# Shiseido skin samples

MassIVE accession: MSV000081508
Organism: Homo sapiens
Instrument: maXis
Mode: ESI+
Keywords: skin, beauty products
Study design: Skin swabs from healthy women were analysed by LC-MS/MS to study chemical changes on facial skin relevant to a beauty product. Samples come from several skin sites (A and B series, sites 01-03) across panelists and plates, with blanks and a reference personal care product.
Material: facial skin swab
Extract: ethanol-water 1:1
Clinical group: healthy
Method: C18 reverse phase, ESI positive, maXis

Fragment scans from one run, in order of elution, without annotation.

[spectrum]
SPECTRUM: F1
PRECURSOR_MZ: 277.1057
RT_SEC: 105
#mass	I
277.102	999
268.960	193
267.082	143
266.957	147
259.889	126
243.117	204
234.949	165
230.107	130
219.065	225
199.063	139

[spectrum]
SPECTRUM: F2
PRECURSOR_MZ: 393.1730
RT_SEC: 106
#mass	I
393.175	999
391.161	118
345.080	115
303.100	81
297.342	137
277.107	134
251.937	95
235.087	129
181.049	83
129.116	98

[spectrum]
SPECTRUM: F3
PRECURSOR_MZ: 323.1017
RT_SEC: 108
#mass	I
323.100	326
313.121	32
295.103	143
278.101	114
277.097	999
265.076	48
251.083	190
233.070	125
207.055	195
189.045	35

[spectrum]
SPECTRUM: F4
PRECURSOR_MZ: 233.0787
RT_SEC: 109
#mass	I
233.077	999
216.023	38
214.072	179
209.962	162
196.029	162
169.098	164

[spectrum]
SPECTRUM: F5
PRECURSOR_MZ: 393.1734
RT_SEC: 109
#mass	I
393.173	999
378.334	126
364.237	75
348.157	76
229.070	88
201.089	119
191.024	86
183.086	99
155.080	74
149.027	96

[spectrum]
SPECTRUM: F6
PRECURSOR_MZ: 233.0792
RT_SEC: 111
#mass	I
233.078	999
226.985	118
201.127	173
196.114	198
108.126	34

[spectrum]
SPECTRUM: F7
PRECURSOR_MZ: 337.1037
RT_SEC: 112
#mass	I
335.176	717
319.005	999
314.888	396
302.886	434
299.912	472
272.911	472
251.085	331
249.137	418
197.124	369
149.063	494

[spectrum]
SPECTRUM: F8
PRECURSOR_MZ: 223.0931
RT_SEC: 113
#mass	I
223.095	999
174.967	241
157.097	201
89.060	324

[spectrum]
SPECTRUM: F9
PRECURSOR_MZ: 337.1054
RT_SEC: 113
#mass	I
337.105	999
335.163	750
321.126	75
313.068	101
275.088	78
222.130	74
221.115	104
141.103	116
139.038	160
129.106	132

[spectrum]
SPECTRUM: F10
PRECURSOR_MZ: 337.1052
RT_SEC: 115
#mass	I
337.104	999
335.167	303
316.901	52
295.039	62
275.153	49
264.877	58
257.241	56
222.083	49
176.985	44
139.041	80

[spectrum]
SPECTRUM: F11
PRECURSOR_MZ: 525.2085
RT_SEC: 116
#mass	I
525.211	999
436.993	183
377.228	175
351.423	204
318.965	173
316.066	218
247.076	204
181.049	169
169.029	177
139.039	542

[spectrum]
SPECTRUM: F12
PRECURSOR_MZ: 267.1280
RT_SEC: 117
#mass	I
265.114	581
249.145	649
249.118	999
249.001	572
248.101	598
233.160	820
225.989	999
207.097	658
136.072	683
86.099	743

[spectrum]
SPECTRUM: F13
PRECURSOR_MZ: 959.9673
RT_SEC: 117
#mass	I
959.957	999
957.999	370
941.133	228
789.097	182
746.813	203
480.476	223
429.330	170
428.844	274
333.084	184
223.092	186

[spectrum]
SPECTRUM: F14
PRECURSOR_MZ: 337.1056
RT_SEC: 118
#mass	I
337.105	999
335.168	400
328.084	97
318.327	84
301.917	111
279.176	109
277.210	85
181.047	132
136.079	112
95.083	116

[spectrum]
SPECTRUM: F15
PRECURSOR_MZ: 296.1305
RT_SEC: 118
#mass	I
265.125	181
253.144	193
232.106	175
215.159	205
166.087	999
136.074	214
131.052	216
120.082	350
103.073	206
95.085	185

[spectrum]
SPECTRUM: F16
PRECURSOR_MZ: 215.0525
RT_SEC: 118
#mass	I
209.010	313
202.997	268
200.996	204
192.036	999
183.037	364
181.085	268
163.008	230
151.037	179
123.049	297
110.979	198

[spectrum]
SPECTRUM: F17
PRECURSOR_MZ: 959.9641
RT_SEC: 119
#mass	I
959.971	999
737.114	123
706.837	180
701.061	191
628.865	108
532.213	98
511.199	113
393.176	101
369.935	156
359.391	102

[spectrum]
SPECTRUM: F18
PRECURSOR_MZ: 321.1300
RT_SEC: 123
#mass	I
321.130	999
319.065	73
315.087	71
302.115	58
290.971	73
283.069	104
279.205	65
228.029	98
193.077	65
139.040	324

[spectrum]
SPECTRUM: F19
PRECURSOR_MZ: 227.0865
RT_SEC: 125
#mass	I
227.084	999
192.045	166
178.999	259
174.026	154
163.023	135
158.102	144
151.039	147
139.039	142
138.035	147
95.089	129

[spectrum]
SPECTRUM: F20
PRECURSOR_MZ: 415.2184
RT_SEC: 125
#mass	I
396.080	144
383.195	144
283.172	376
261.130	215
259.119	999
215.094	521
185.083	296
171.068	305
151.097	360
141.057	281

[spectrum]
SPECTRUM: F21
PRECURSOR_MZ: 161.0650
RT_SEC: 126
#mass	I
161.064	999
152.060	26
148.058	56
145.021	40
139.050	216
135.052	27
117.038	30
113.036	26
104.030	31
95.026	31

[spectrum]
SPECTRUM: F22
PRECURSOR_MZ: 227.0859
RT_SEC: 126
#mass	I
227.085	999
217.037	210
211.096	120
209.118	112
184.166	130
178.949	166
174.989	164
167.069	177
145.034	115
141.059	169

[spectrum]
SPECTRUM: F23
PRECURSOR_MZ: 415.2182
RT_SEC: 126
#mass	I
383.198	423
285.868	434
283.175	999
259.117	964
247.062	548
215.095	482
205.218	541
171.068	496
151.097	631
110.075	468

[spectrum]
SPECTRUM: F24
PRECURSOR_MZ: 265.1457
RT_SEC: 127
#mass	I
230.064	834
219.016	999
204.115	803
203.040	535
185.130	628
147.079	515
146.078	185
113.959	937
103.053	844

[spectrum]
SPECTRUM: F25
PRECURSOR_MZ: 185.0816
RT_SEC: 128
#mass	I
185.084	999
174.987	129
160.971	165
153.049	185
125.983	132
125.067	150
120.978	94
117.959	189
99.084	137
98.963	84

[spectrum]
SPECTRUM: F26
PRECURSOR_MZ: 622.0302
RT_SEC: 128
#mass	I
622.030	999
588.548	69
548.866	65
477.991	88
410.143	63
393.969	83
309.958	89
265.037	78
248.979	85
161.063	120

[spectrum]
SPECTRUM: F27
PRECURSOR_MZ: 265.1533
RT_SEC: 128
#mass	I
265.156	999
249.071	176
245.929	155
205.082	136
199.034	228
197.074	209
156.047	155
146.082	341
115.110	116
89.050	181

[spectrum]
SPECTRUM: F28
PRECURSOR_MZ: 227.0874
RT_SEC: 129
#mass	I
227.088	999
214.089	361
207.991	237
207.053	244
191.142	340
184.958	237
183.063	177
149.060	205
145.049	351
135.929	439

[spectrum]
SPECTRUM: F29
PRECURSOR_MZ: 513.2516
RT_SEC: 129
#mass	I
513.254	999
511.277	103
508.518	62
493.971	54
467.070	72
437.005	66
369.121	57
227.087	58
217.065	57
192.067	55

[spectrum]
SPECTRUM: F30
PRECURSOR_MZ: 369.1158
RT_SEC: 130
#mass	I
369.116	999
367.201	142
321.139	101
311.692	112
275.178	108
241.138	97
234.865	87
163.037	92
137.063	128
120.081	117

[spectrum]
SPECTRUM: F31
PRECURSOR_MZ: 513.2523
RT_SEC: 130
#mass	I
513.254	999
511.231	104
388.674	60
368.231	35
346.991	34
253.122	29
253.087	39
237.024	32
207.036	34
182.072	37

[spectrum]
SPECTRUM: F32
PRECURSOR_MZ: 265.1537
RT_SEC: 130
#mass	I
260.194	539
257.109	514
255.067	441
231.055	470
219.020	504
207.057	421
205.085	602
192.067	495
190.068	999
183.078	480

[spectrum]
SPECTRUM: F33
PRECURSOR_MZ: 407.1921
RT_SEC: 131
#mass	I
407.191	999
378.875	76
347.170	273
329.097	93
316.148	83
285.241	81
249.099	75
244.058	74
234.065	92
185.081	67

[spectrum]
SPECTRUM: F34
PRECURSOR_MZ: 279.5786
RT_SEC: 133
#mass	I
277.076	221
269.072	150
268.071	999
259.062	328
249.097	206
232.055	188
223.056	170
202.049	115
185.083	204
110.975	195

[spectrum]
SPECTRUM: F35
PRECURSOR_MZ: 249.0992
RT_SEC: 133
#mass	I
249.101	999
243.055	54
233.084	81
232.925	72
226.075	72
224.082	65
207.058	72
189.045	64
183.059	59
144.049	60

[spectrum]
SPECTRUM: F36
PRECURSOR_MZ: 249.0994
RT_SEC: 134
#mass	I
249.098	999
233.087	135
227.086	174
204.921	44
196.067	49
180.082	43
167.052	52
139.054	49
132.039	42
125.041	46

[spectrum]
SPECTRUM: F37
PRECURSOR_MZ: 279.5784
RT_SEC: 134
#mass	I
277.077	999
268.069	891
259.064	388
248.050	298
244.058	315
237.025	350
201.002	466
185.080	781
183.056	390
170.059	451

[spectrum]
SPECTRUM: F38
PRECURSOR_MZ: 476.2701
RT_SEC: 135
#mass	I
459.242	169
427.220	999
303.146	161
281.103	164
259.116	388
229.106	162
209.080	196
195.123	201
185.082	195
171.068	176

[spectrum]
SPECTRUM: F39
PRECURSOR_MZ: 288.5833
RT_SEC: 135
#mass	I
278.071	320
277.086	840
268.069	999
256.077	336
253.017	290
232.057	419
198.028	285
192.987	293
185.081	373
138.039	328

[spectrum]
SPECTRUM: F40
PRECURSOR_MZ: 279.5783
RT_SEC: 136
#mass	I
277.074	298
269.098	85
268.071	999
261.026	99
259.066	370
223.053	139
185.078	552
168.041	115
161.020	111
153.057	119

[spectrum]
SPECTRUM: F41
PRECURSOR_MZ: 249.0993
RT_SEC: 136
#mass	I
249.099	999
238.078	56
233.114	65
180.049	74
173.014	50
168.066	57
155.046	53
151.048	78
147.051	62
122.029	57

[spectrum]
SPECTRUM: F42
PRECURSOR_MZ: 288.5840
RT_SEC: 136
#mass	I
277.079	777
271.051	322
268.071	999
219.018	357
199.044	304
190.026	322
185.082	744
182.991	297
167.070	313
161.020	369

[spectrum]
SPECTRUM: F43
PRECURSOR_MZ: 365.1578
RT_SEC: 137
#mass	I
365.158	999
363.166	56
301.146	17
277.098	25
268.934	23
214.982	17
207.064	16
207.045	20
206.024	15
167.073	32

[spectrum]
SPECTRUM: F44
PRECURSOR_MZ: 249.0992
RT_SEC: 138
#mass	I
249.100	999
233.085	192
229.068	106
190.047	107
177.043	155
153.049	103
144.047	104
135.085	105
125.021	107
115.084	113

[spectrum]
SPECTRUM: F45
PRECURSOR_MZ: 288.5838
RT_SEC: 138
#mass	I
269.068	552
268.057	479
259.066	536
256.107	999
251.902	489
244.988	510
230.930	479
189.145	489
185.076	682
126.049	520

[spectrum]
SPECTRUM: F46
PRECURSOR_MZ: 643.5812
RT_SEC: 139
#mass	I
607.254	333
552.662	215
471.181	249
385.089	221
345.943	265
257.124	364
184.073	277
183.077	999
167.083	277
161.064	364

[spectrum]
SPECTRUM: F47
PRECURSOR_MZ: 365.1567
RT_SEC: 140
#mass	I
365.159	999
363.161	586
362.038	132
309.860	133
305.162	137
302.964	107
262.938	97
251.124	87
215.100	136
181.057	130

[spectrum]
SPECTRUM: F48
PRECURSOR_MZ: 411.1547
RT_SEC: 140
#mass	I
409.185	999
397.334	125
392.133	173
379.971	167
368.152	117
367.848	131
366.833	131
365.153	347
283.044	125
265.017	208

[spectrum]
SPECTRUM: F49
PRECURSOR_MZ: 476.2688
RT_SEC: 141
#mass	I
427.216	675
391.202	423
303.148	619
259.114	504
239.149	243
237.131	281
215.092	380
195.129	400
153.056	999
125.063	267

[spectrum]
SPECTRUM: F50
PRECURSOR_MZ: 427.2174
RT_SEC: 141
#mass	I
425.221	999
425.188	492
391.195	387
261.134	529
259.117	554
237.029	365
229.108	467
217.034	332
172.071	376
157.088	405

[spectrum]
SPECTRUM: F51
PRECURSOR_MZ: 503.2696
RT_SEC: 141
#mass	I
471.245	516
303.145	506
259.120	999
239.150	290
229.110	202
215.094	465
195.122	433
185.082	276
153.054	252
133.086	397

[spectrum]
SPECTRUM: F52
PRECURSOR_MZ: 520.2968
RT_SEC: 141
#mass	I
472.255	154
471.244	999
347.169	385
303.144	459
259.118	735
239.148	153
215.089	297
195.122	162
153.055	224
133.085	191

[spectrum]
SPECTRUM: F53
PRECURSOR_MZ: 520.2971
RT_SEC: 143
#mass	I
472.250	215
471.245	999
348.175	170
347.169	559
303.143	807
271.114	203
259.117	680
215.091	224
153.053	157
133.087	202

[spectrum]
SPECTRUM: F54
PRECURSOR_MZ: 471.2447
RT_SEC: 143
#mass	I
408.136	269
370.176	291
347.165	574
305.145	312
303.143	999
259.119	851
195.077	277
171.067	377
162.105	277
86.087	269

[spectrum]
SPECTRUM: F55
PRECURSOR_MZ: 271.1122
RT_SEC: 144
#mass	I
271.112	999
255.099	108
252.959	50
251.082	42
249.097	52
231.057	31
207.057	83
189.043	52
180.059	38
145.017	35

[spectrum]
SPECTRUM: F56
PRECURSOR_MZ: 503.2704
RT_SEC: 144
#mass	I
471.246	231
347.170	505
304.148	140
303.145	999
259.118	531
241.107	124
215.091	172
195.123	157
171.064	137
153.054	233

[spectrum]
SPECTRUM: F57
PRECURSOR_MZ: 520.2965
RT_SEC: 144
#mass	I
472.246	232
471.242	744
347.170	968
304.146	202
303.143	999
271.113	285
259.119	408
215.092	198
197.078	200
153.054	403

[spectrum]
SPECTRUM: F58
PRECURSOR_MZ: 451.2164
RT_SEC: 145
#mass	I
451.216	999
423.094	71
409.814	82
409.164	77
376.888	61
268.140	63
266.109	77
236.875	92
199.177	61
196.080	83

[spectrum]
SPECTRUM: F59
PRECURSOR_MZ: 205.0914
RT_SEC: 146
#mass	I
205.091	999
189.044	23
185.076	11
183.078	313
161.064	117
152.060	16
145.018	20
139.054	14
123.080	10
85.066	9

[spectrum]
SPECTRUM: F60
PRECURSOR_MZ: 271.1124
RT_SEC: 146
#mass	I
271.111	999
251.075	50
248.078	50
234.951	91
233.080	51
215.097	47
207.055	111
197.071	48
189.046	97
99.044	66
